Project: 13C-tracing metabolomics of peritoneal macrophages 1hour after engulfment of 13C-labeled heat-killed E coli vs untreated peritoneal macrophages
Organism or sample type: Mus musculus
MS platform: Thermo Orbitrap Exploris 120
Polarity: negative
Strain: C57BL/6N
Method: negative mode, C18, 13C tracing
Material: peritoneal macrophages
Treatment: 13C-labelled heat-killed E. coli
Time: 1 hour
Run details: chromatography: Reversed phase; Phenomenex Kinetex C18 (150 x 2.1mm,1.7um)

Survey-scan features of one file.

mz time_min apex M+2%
136.892 3.46 2.3e6 -
134.895 3.47 7.3e6 -
112.986 3.47 3.8e6 -
80.917 3.48 1.3e6 -
78.919 3.48 1.3e6 -
116.928 3.49 8.5e7 -
80.917 3.50 1.2e6 -
171.067 3.51 2.1e6 -
157.051 3.51 2.0e6 -
117.929 3.51 1.0e7 -
78.919 3.51 1.3e6 -
116.928 3.52 9.2e7 -
136.892 3.52 2.6e6 -
159.939 3.52 1.1e6 -
117.929 3.54 1.0e7 -
78.919 3.54 1.2e6 -
159.939 3.55 1.3e6 -
117.929 3.55 1.4e7 -
136.892 3.56 2.7e6 -
114.934 3.57 6.9e6 -
509.362 3.58 1.5e7 -
511.359 3.58 5.5e6 -
341.174 3.58 3.5e6 -
677.550 3.58 2.2e6 -
343.171 3.58 1.4e6 8
701.594 3.58 1.1e6 -
116.928 3.59 1.7e8 1
134.895 3.59 1.0e7 -
114.934 3.59 8.7e6 -
112.986 3.59 2.6e6 -
80.917 3.61 1.3e6 -
78.919 3.61 1.3e6 -
158.939 3.62 1.9e7 -
216.854 3.62 2.4e6 -
159.939 3.62 2.3e6 -
116.928 3.62 1.9e8 1
117.929 3.63 2.1e7 -
135.895 3.63 1.6e6 -
159.939 3.64 2.2e6 -
114.934 3.64 9.9e6 -
